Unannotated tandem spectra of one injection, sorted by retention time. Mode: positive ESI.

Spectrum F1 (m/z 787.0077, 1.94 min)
No.	Peak m/z	height
1	532.335	100
2	787.008	28
3	473.261	21
4	104.108	2
5	533.349	1

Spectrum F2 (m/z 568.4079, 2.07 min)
No.	Peak m/z	height
1	510.352	100
2	184.073	12
3	492.345	5
4	104.107	2

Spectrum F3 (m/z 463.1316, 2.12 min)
No.	Peak m/z	height
1	281.052	100
2	223.064	65
3	297.083	52
4	355.070	40
5	207.029	37
6	371.101	33
7	445.117	13
8	149.047	11
9	267.000	11
10	265.020	11

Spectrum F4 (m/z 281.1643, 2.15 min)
No.	Peak m/z	height
1	151.028	100
2	150.026	85
3	149.023	52
4	281.164	30
5	207.090	27
6	206.083	6
7	205.087	5
8	122.032	5
9	121.027	4
10	123.032	4

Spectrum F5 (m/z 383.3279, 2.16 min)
No.	Peak m/z	height
1	383.329	100
2	301.141	42
3	322.996	3
4	81.072	2
5	322.982	2
6	149.029	1
7	130.933	1
8	104.997	1
9	145.105	1
10	323.219	1

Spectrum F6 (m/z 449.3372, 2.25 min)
No.	Peak m/z	height
1	449.338	100
2	59.063	39
3	432.308	3
4	88.110	2
5	171.150	2
6	157.086	1
7	84.081	1
8	170.144	1
9	283.159	1

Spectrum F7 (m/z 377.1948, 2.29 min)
No.	Peak m/z	height
1	377.199	100
2	295.194	82
3	256.963	64
4	217.053	11
5	261.045	9
6	336.218	8
7	317.021	6
8	317.177	4
9	279.056	4
10	98.975	2

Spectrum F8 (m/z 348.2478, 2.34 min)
No.	Peak m/z	height
1	348.251	100
2	313.272	90
3	331.280	58
4	331.004	43
5	239.239	28
6	313.177	26
7	113.059	24
8	98.984	21
9	254.996	18
10	252.994	18

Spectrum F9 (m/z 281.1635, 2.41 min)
No.	Peak m/z	height
1	151.029	100
2	150.026	80
3	149.023	56
4	281.163	35
5	207.091	19
6	206.088	10
7	122.033	4
8	205.082	4
9	121.026	2
10	198.091	2

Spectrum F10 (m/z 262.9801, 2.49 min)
No.	Peak m/z	height
1	262.978	100
2	104.992	46
3	143.058	36
4	82.998	33
5	180.975	33
6	203.034	23
7	203.072	18
8	101.010	17
9	227.133	10
10	99.979	6

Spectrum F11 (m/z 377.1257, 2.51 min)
No.	Peak m/z	height
1	256.964	100
2	261.043	14
3	217.057	13
4	316.983	9
5	295.192	6
6	274.970	5
7	316.920	5
8	256.144	3
9	336.186	3
10	214.959	3

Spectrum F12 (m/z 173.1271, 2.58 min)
No.	Peak m/z	height
1	113.950	100
2	154.976	81
3	131.081	44
4	155.101	23
5	173.130	23
6	158.086	17
7	69.963	14
8	114.092	12
9	154.930	11
10	113.991	9

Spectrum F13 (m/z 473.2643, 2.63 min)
No.	Peak m/z	height
1	473.266	100
2	59.063	12
3	301.137	4
4	413.276	4
5	352.944	3
6	88.115	2
7	368.914	2

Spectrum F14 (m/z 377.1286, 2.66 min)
No.	Peak m/z	height
1	256.964	100
2	377.128	38
3	261.045	17
4	217.051	15
5	317.019	13
6	214.951	8
7	98.979	8
8	298.900	7
9	295.198	5
10	274.967	4

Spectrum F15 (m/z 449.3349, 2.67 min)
No.	Peak m/z	height
1	449.333	100
2	59.062	43
3	388.997	2
4	88.113	2
5	344.923	1

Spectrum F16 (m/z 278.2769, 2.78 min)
No.	Peak m/z	height
1	149.023	100
2	158.011	93
3	205.086	41
4	98.976	24
5	261.235	17
6	218.064	14
7	243.121	14
8	121.031	7
9	218.107	5
10	107.068	4

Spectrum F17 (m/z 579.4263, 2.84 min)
No.	Peak m/z	height
1	301.139	100
2	579.426	20
3	570.915	5
4	177.113	1

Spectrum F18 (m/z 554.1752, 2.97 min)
No.	Peak m/z	height
1	371.099	100
2	355.068	56
3	554.176	30
4	223.062	19
5	281.050	16
6	266.999	14
7	207.032	8
8	537.148	8
9	297.080	5
10	519.136	4

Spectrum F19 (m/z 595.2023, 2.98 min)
No.	Peak m/z	height
1	595.201	100
2	59.062	15
3	317.117	6
4	535.191	4
5	535.158	2
6	488.963	1
7	317.205	1
8	535.122	1

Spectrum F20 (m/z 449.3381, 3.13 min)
No.	Peak m/z	height
1	449.336	100
2	59.063	49
3	367.281	46
4	389.261	10
5	104.992	3
6	315.227	3
7	171.147	1
8	375.230	1

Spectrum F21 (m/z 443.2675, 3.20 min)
No.	Peak m/z	height
1	443.266	100
2	309.210	91
3	383.245	17
4	323.225	11
5	327.217	3
6	365.228	3
7	408.272	2
8	328.300	2
9	131.003	2
10	353.253	1

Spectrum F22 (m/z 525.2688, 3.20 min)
No.	Peak m/z	height
1	465.249	100
2	525.270	43
3	391.207	17
4	213.000	7
5	405.227	5
6	451.215	4
7	367.279	3
8	391.230	3
9	180.973	2
10	489.205	2

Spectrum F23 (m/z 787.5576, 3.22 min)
No.	Peak m/z	height
1	787.558	100
2	443.266	67
3	727.541	28
4	309.211	14
5	653.503	8
6	635.490	7
7	383.242	6
8	401.257	5
9	367.269	1

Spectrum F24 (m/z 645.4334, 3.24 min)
No.	Peak m/z	height
1	301.140	100
2	645.432	29
3	367.282	14

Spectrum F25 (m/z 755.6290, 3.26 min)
No.	Peak m/z	height
1	755.633	100
2	411.247	26
3	329.243	10
4	695.495	8
5	59.063	6
6	738.537	3
7	365.130	2
8	695.415	2
9	411.107	2
10	711.491	1

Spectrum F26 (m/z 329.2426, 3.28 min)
No.	Peak m/z	height
1	329.242	100
2	98.985	16
3	252.994	9
4	174.992	8
5	59.062	4
6	250.992	4
7	312.163	3
8	293.208	3
9	251.008	2
10	228.114	2

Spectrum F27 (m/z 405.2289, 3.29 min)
No.	Peak m/z	height
1	405.228	100
2	323.224	45
3	364.255	7
4	301.138	4
5	345.231	3
6	127.085	3
7	59.066	3
8	388.336	2
9	59.062	2
10	364.238	2

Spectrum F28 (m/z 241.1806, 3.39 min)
No.	Peak m/z	height
1	98.976	100
2	140.001	69
3	180.976	24
4	159.032	19
5	200.028	13
6	158.996	12
7	200.056	10
8	181.027	9
9	54.987	4
10	200.074	3

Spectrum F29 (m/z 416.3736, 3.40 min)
No.	Peak m/z	height
1	399.348	100
2	88.114	34
3	175.019	31
4	363.310	23
5	399.225	18
6	101.056	9
7	381.323	9

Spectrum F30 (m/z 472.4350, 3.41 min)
No.	Peak m/z	height
1	102.128	100
2	413.269	66
3	472.433	57
4	414.263	19
5	455.241	7
6	88.109	6
7	301.144	4
8	455.328	3
9	419.240	3

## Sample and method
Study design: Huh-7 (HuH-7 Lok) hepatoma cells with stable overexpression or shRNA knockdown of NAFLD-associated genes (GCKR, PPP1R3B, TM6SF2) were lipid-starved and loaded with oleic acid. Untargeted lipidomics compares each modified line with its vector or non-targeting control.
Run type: standard
Method: positive mode QTOF lipidomics
Material: lipid standard mixture
Dataset: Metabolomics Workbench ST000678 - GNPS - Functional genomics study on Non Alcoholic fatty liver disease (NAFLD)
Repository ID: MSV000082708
